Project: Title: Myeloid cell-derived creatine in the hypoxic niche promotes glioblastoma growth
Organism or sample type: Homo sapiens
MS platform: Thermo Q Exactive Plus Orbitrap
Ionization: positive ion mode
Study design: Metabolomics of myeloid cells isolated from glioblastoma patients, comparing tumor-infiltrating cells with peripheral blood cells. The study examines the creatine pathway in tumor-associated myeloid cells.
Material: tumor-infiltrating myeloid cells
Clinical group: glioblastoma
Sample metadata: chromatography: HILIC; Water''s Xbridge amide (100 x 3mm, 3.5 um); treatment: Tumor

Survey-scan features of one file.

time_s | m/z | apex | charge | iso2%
689 | 226.0854 | 3.5e4 | - | -
689 | 302.2439 | 3.4e4 | - | -
689 | 225.0891 | 3.1e4 | - | -
689 | 144.9832 | 3.1e4 | - | -
689 | 438.9281 | 3.0e4 | - | -
689 | 128.1069 | 2.1e4 | - | -
691 | 96.9218 | 1.4e5 | - | -
691 | 112.8957 | 7.7e4 | - | -
691 | 418.9448 | 3.5e4 | - | -
691 | 230.1397 | 2.7e4 | - | -
691 | 162.8994 | 2.3e4 | - | -
691 | 209.0783 | 1.6e4 | - | -
693 | 131.0815 | 2.3e5 | - | -
693 | 392.9674 | 1.0e5 | - | -
693 | 202.0560 | 5.5e4 | - | -
693 | 394.9641 | 5.3e4 | - | -
693 | 185.0461 | 3.8e4 | - | -
693 | 89.0706 | 3.6e4 | - | -
693 | 243.0826 | 3.5e4 | - | -
693 | 127.1230 | 3.3e4 | - | -
693 | 179.9943 | 3.2e4 | - | -
693 | 139.1230 | 2.4e4 | - | -
695 | 238.0921 | 9.4e4 | - | -
695 | 392.9846 | 7.4e4 | - | -
695 | 416.9461 | 5.4e4 | - | -
695 | 235.0924 | 4.2e4 | - | -
695 | 164.0668 | 3.2e4 | - | -
695 | 412.9698 | 3.0e4 | - | -
695 | 368.0286 | 2.8e4 | - | -
695 | 277.1048 | 2.6e4 | - | -
695 | 216.9851 | 2.2e4 | - | -
695 | 138.9064 | 2.0e4 | - | -
695 | 376.0333 | 1.8e4 | - | -
697 | 191.0662 | 8.6e4 | - | -
697 | 436.9310 | 5.7e4 | - | -
697 | 151.1230 | 1.7e4 | - | -
699 | 257.2336 | 3.4e5 | - | -
699 | 184.0454 | 3.0e5 | - | -
699 | 207.0781 | 1.2e5 | - | -
699 | 170.1287 | 1.0e5 | - | -
699 | 414.9490 | 7.9e4 | - | -
699 | 396.9626 | 4.5e4 | - | -
699 | 96.0637 | 4.3e4 | - | -
699 | 88.1120 | 4.0e4 | - | -
699 | 394.9829 | 3.8e4 | - | -
699 | 89.0708 | 3.6e4 | - | -
699 | 125.1073 | 3.5e4 | - | -
699 | 173.0210 | 2.7e4 | - | -
699 | 187.1554 | 2.7e4 | - | -
699 | 138.0550 | 2.6e4 | - | -
699 | 151.0615 | 2.0e4 | - | -
699 | 284.1703 | 1.9e4 | - | -
701 | 129.1022 | 3.8e5 | 1 | -
701 | 183.0615 | 3.8e5 | - | -
701 | 608.0888 | 3.4e5 | 1 | -
701 | 625.1144 | 2.7e5 | 1 | -
701 | 166.0514 | 2.7e5 | 1 | -
701 | 630.0703 | 2.0e5 | - | -
701 | 101.0709 | 1.8e5 | - | -
701 | 124.0870 | 1.5e5 | - | -
701 | 652.0523 | 7.0e4 | - | -
701 | 204.0867 | 5.0e4 | - | -
701 | 674.0320 | 4.2e4 | - | -
701 | 201.0720 | 4.1e4 | - | -
701 | 187.1077 | 3.6e4 | - | -
701 | 200.8939 | 3.1e4 | - | -
701 | 190.1824 | 2.7e4 | - | -
701 | 254.1600 | 2.0e4 | - | -
703 | 124.0239 | 9.7e4 | - | -
703 | 227.1139 | 5.5e4 | - | -
703 | 133.1335 | 3.9e4 | - | -
703 | 178.1227 | 2.7e4 | - | -
703 | 156.1495 | 2.2e4 | - | -
705 | 94.9296 | 4.0e4 | - | -
705 | 64.0181 | 3.4e4 | - | -
705 | 346.0468 | 3.2e4 | - | -
707 | 74.0964 | 2.2e5 | - | -
707 | 208.0750 | 1.5e5 | - | -
707 | 247.1665 | 7.9e4 | - | -
707 | 159.1573 | 4.5e4 | - | -
707 | 264.9757 | 3.6e4 | - | -
707 | 223.0089 | 3.3e4 | - | -
707 | 173.0786 | 2.9e4 | - | -
707 | 138.9383 | 2.7e4 | - | -
707 | 469.3293 | 2.2e4 | - | -
707 | 390.0107 | 1.7e4 | - | -
707 | 210.1337 | 1.7e4 | - | -
709 | 368.0020 | 4.0e5 | 1 | -
709 | 664.1159 | 2.8e5 | 1 | -
709 | 224.0880 | 2.1e5 | - | -
709 | 389.9839 | 1.6e5 | - | -
709 | 117.1134 | 1.4e5 | - | -
709 | 345.0121 | 9.3e4 | - | -
709 | 383.9759 | 7.1e4 | - | -
709 | 342.0694 | 6.2e4 | - | -
709 | 405.9577 | 6.1e4 | - | -
709 | 411.9660 | 4.1e4 | - | -
709 | 94.0451 | 3.7e4 | - | -
709 | 230.2478 | 2.7e4 | - | -
709 | 67.0292 | 2.7e4 | - | -
